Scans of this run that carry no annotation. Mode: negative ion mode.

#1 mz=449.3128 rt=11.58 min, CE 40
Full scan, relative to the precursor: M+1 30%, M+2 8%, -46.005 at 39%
(50.5680,61) (50.8205,59) (93.6400,75) (267.3434,67) (301.7828,100)

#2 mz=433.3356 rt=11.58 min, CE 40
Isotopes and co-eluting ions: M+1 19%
(59.0126,100) (153.0126,11) (301.7796,18) (308.6649,12)

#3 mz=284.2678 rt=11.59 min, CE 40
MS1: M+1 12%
(61.9872,7) (64.9475,4) (207.2538,4) (284.2680,100)

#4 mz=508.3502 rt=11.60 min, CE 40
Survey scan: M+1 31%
(61.9841,22) (61.9870,100) (63.8918,19) (111.8889,19) (208.1762,21) (211.0064,23) (301.8033,46) (348.3434,22) (355.1187,20)

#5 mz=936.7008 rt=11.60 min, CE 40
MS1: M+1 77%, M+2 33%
(70.6120,68) (84.6508,60) (215.6890,63) (301.7900,100) (398.0363,72) (551.9746,72)

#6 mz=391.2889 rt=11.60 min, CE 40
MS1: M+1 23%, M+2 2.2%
(59.0126,100)

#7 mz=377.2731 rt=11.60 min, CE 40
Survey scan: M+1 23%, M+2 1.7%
(61.9870,100) (235.0128,68) (245.8710,72) (301.7953,89)

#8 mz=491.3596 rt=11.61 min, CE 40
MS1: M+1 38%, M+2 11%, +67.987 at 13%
(53.9176,53) (131.1153,52) (192.1668,53) (301.7719,91) (301.8054,100)

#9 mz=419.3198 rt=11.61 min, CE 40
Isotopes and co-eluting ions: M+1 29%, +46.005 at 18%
(53.8982,25) (59.0127,100) (99.9061,23) (114.9061,23) (271.0046,27) (301.8015,32)

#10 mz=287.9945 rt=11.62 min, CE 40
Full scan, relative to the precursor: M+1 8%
(59.0125,100) (150.8539,4) (203.9725,10) (227.9727,7) (287.9954,5)

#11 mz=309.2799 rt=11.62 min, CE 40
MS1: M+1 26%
(61.9871,19) (96.9589,100) (160.8840,11) (219.1754,10) (301.7864,15) (309.2808,74)

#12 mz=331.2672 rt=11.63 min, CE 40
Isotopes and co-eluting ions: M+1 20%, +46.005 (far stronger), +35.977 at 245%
(76.9692,13) (295.2473,8) (301.7946,8) (313.2579,12) (331.2669,100)

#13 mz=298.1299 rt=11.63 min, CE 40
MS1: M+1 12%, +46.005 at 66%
(60.9738,43) (166.0322,23) (183.0115,11) (184.0158,12) (184.0428,100)

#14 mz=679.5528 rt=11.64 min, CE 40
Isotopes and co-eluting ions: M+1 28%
(50.0697,23) (59.0126,100) (301.8023,36) (394.0909,25) (403.2970,24)

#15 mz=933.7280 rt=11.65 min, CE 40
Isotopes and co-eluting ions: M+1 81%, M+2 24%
(193.1075,19) (329.3282,22) (741.6022,100) (873.7049,32)

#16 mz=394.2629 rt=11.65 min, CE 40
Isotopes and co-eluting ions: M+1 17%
(59.0126,20) (61.9871,100) (133.9915,9) (166.2001,11) (301.7834,19)

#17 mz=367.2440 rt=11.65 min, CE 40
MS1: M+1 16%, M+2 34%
(157.0413,73) (256.8878,67) (301.7758,82) (301.8086,100) (302.3367,79)

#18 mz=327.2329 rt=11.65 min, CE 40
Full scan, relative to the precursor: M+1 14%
(61.9871,94) (87.9954,52) (185.0084,94) (224.9281,57) (234.9916,68) (301.8025,100)

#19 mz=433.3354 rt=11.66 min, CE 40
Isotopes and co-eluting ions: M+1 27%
(52.6586,11) (59.0126,100) (65.6851,11) (195.4179,12) (211.6814,12) (301.7865,33) (376.5831,12)

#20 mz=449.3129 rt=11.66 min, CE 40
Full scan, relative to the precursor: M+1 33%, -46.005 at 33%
(179.9663,72) (222.7708,68) (251.9565,70) (255.7374,70) (301.7823,100) (382.7901,74)

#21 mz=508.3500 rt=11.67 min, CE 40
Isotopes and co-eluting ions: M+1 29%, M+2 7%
(59.0123,18) (61.9871,100) (81.8951,20) (133.0292,16) (301.8000,22) (338.9753,18) (446.6644,18)

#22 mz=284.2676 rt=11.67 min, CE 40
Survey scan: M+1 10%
(63.8403,4) (86.3960,4) (124.1998,4) (125.7805,5) (132.3969,5) (166.3268,4) (253.5306,4) (284.2681,100)

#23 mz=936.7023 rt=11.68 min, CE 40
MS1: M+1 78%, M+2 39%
(97.9041,74) (147.1272,63) (155.9221,66) (221.1057,74) (270.0230,62) (301.7730,100) (301.8066,82)

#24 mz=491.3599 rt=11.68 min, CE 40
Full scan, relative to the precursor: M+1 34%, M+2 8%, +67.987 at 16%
(81.6316,66) (148.8122,66) (295.3779,69) (301.7865,100) (366.5186,73)

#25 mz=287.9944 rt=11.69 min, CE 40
(56.9301,4) (59.0126,100) (203.9727,4) (227.9737,8)

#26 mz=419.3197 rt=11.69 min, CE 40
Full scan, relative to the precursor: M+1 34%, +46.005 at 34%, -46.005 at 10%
(59.0127,100) (86.0249,26) (229.0803,30) (301.7801,53)

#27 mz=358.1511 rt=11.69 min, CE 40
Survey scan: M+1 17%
(59.0124,100) (74.0079,16) (184.0430,59) (301.7992,30) (350.3697,18)

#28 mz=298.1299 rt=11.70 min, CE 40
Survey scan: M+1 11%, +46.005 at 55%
(60.9741,39) (166.0317,15) (184.0156,10) (184.0426,100)

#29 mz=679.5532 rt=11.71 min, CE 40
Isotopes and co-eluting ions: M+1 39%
(59.0094,28) (59.0128,100) (67.0082,31) (80.0890,29) (82.0921,31) (301.7754,66) (301.8103,57) (364.1076,33) (435.9688,37) (538.4502,40)

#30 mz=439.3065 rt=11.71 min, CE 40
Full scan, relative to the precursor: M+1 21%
(59.0127,100) (61.9873,37) (80.9057,27) (200.8362,27) (269.8856,30) (301.7902,67)

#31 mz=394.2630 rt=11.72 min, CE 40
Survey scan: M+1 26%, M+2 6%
(59.0127,35) (61.9870,100) (71.0605,15) (122.8306,12) (292.2484,13) (301.7795,22) (312.1727,16)

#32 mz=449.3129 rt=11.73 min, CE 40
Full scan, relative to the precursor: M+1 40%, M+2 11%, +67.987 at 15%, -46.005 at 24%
(61.9873,41) (68.9632,36) (77.9117,44) (111.0352,38) (115.0573,43) (301.7662,46) (301.8017,100)

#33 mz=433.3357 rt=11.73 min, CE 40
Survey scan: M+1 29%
(59.0126,100) (61.9872,11) (86.1161,10) (134.8827,9) (153.8056,8) (212.0869,9) (223.2318,9) (280.6962,10) (301.7830,12) (345.4248,9)

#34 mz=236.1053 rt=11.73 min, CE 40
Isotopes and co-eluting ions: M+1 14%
(66.0524,15) (143.9356,13) (177.0912,38) (192.1157,20) (201.7854,15) (236.1048,100)

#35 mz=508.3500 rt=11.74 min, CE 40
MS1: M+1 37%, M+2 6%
(61.9871,100) (115.8573,16) (301.7933,27) (444.8182,21)

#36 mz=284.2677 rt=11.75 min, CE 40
(54.7216,4) (61.9871,7) (176.3060,4) (284.2677,100)

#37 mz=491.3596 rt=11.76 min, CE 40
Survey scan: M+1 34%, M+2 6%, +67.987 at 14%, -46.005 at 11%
(67.9050,25) (98.9784,25) (126.0519,21) (128.8753,25) (146.0873,24) (146.9540,24) (269.9930,29) (301.8073,100)

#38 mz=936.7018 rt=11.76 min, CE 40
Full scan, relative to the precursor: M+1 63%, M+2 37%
(79.9139,67) (301.7877,100) (383.8067,73) (556.7920,75)

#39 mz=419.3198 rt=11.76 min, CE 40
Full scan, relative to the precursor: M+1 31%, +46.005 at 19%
(59.0128,100) (69.9820,34) (356.8562,28) (382.2173,35)

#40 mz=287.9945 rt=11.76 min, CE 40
(59.0125,100) (203.9722,5)

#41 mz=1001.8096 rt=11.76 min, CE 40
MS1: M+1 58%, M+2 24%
(70.0429,10) (122.0534,11) (301.7997,16) (941.7852,100)

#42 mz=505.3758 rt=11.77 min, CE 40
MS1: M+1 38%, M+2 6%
(59.0126,100) (301.7979,5) (445.3529,7)

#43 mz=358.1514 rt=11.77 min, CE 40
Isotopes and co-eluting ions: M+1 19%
(59.0098,23) (59.0126,100) (94.0372,19) (120.8591,20) (127.8948,22) (184.0424,57) (298.1294,52) (301.8080,74)

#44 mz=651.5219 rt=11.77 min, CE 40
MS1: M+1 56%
(59.0127,100) (91.9695,28) (105.0064,25) (283.8013,35) (285.7362,29) (398.2255,29) (617.4609,31)

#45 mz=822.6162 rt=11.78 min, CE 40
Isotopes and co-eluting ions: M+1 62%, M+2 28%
(61.9871,100) (66.1440,7) (94.3180,8) (204.6780,7) (301.7850,12) (626.8243,8)

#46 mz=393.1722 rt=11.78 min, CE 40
(59.0125,100) (61.9871,17) (96.9813,6) (126.1018,8) (165.1245,7) (183.0119,24) (202.0874,7) (208.2018,7) (301.7840,8) (311.1688,72) (325.1847,42)

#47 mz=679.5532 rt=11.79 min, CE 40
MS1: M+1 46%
(59.0129,77) (121.8924,20) (301.7983,100) (342.1918,23) (408.4174,20)

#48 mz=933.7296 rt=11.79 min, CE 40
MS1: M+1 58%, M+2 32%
(183.0166,23) (301.7805,37) (332.2332,21) (443.7867,21) (516.2755,23) (545.0632,20) (607.7947,21) (741.6151,100)

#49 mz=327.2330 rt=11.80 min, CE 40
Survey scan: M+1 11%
(59.0674,40) (185.0078,85) (201.9671,60) (301.7976,89) (327.2296,100)

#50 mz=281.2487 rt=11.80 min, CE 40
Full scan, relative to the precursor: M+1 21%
(59.0125,1) (281.2484,100)

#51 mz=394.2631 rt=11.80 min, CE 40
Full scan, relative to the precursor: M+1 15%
(59.0129,22) (61.9871,100) (78.0848,9) (301.7972,20) (309.1758,12) (312.1718,24)

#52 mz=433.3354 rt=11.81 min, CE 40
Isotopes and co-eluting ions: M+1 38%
(59.0125,100) (61.9874,18) (87.0349,12) (230.2572,10) (301.7775,19)

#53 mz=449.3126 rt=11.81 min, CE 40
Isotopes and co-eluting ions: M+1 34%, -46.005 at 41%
(61.9874,42) (70.3713,41) (77.6371,47) (128.6870,37) (148.6099,34) (188.6967,37) (301.8014,100) (368.5946,43)

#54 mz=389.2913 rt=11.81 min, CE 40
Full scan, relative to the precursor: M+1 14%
(59.0125,100) (95.8516,23) (97.4907,20) (107.2195,21) (251.6698,20) (261.7218,22) (301.8053,30)

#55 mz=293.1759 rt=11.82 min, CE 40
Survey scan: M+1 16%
(71.0129,9) (79.9564,6) (96.9590,33) (136.0878,14) (177.0920,5) (192.1154,16) (193.1593,34) (205.1242,8) (220.1468,47) (221.1544,100) (236.1051,66) (249.1867,11) (293.1778,52)

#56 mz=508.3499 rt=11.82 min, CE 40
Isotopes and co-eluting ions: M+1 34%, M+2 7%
(61.9870,100) (109.1445,15) (301.7865,27) (387.8163,15)

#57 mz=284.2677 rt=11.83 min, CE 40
(61.9872,6) (71.4294,5) (100.3565,4) (284.2679,100)

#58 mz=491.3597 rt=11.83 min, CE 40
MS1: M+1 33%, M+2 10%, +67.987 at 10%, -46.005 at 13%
(52.2638,23) (55.5810,20) (60.6246,18) (198.7378,20) (242.3704,20) (301.7803,100)

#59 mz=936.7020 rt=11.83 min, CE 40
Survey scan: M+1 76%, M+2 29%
(145.8197,86) (194.9552,77) (197.2339,87) (301.8009,100) (419.8302,90) (445.6853,92)

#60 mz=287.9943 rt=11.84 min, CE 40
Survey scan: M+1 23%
(59.0125,100) (203.9721,5) (227.9728,10)

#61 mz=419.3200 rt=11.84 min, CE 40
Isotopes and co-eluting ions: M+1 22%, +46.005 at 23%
(59.0125,100) (61.9870,23) (62.9862,19) (140.0597,22) (203.9328,20) (301.7706,65) (301.8125,52)

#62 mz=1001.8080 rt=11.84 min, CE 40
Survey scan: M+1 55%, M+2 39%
(122.1209,8) (135.9499,8) (301.7856,11) (369.6652,8) (380.7920,9) (702.4312,9) (941.7872,100)

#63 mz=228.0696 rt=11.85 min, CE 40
(57.0334,10) (92.0496,19) (141.0005,21) (156.0116,100) (228.0697,100)

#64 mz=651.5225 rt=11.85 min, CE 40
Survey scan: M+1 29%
(59.0126,100) (63.0265,28) (67.0507,32) (301.7953,82)

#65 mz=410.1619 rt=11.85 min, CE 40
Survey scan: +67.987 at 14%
(61.9874,17) (148.0663,7) (183.0118,30) (283.3206,7) (301.7802,12) (325.1842,100) (392.2362,12) (394.0227,8)

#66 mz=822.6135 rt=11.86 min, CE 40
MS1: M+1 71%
(59.2540,6) (61.9870,100) (142.5021,5) (148.7504,6) (161.3637,5) (193.4112,6) (197.6780,6) (301.7774,9) (319.5495,6) (398.1577,6)

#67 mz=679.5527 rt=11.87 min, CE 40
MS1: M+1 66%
(59.0125,100) (97.1001,18) (193.8474,16) (211.8677,16) (445.2408,17) (457.0461,19)

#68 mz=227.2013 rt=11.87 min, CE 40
(50.0726,8) (61.9873,9) (69.9329,7) (185.0450,9) (227.2016,100)

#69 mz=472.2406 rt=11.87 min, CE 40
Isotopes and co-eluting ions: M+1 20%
(55.9174,14) (59.0877,16) (61.9870,100) (76.9560,14) (101.9534,14) (119.0573,14) (187.8826,16) (195.1454,14) (212.1718,14) (212.2567,15) (213.7927,14) (222.1595,14) (243.7396,14) (255.7220,14) (256.0753,14) (271.0855,16) (329.0238,14) (382.8891,13)

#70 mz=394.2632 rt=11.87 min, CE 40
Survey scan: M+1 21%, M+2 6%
(59.0127,23) (61.9870,100) (96.9588,13) (164.0888,8) (174.9657,10) (301.8007,14) (309.1734,14) (337.2878,10)

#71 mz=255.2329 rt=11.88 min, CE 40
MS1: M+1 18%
(255.1694,1) (255.2328,100)

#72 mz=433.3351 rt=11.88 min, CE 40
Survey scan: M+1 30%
(59.0125,100) (66.2934,9) (77.6432,10) (82.3965,9) (233.8396,10) (301.7914,15)

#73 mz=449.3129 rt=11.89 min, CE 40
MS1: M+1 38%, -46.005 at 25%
(70.9163,58) (301.7885,100) (316.1242,61) (398.7916,70)

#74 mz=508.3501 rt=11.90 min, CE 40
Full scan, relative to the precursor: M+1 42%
(59.0125,19) (61.9870,100) (99.9483,16) (153.8114,15) (301.7960,20) (442.7759,14)

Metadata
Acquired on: Thermo Q Exactive HF hybrid Orbitrap
Study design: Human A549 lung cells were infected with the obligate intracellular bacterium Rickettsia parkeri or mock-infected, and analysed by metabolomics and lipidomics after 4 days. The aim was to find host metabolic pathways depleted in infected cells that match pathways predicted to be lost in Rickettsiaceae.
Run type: blank
Project: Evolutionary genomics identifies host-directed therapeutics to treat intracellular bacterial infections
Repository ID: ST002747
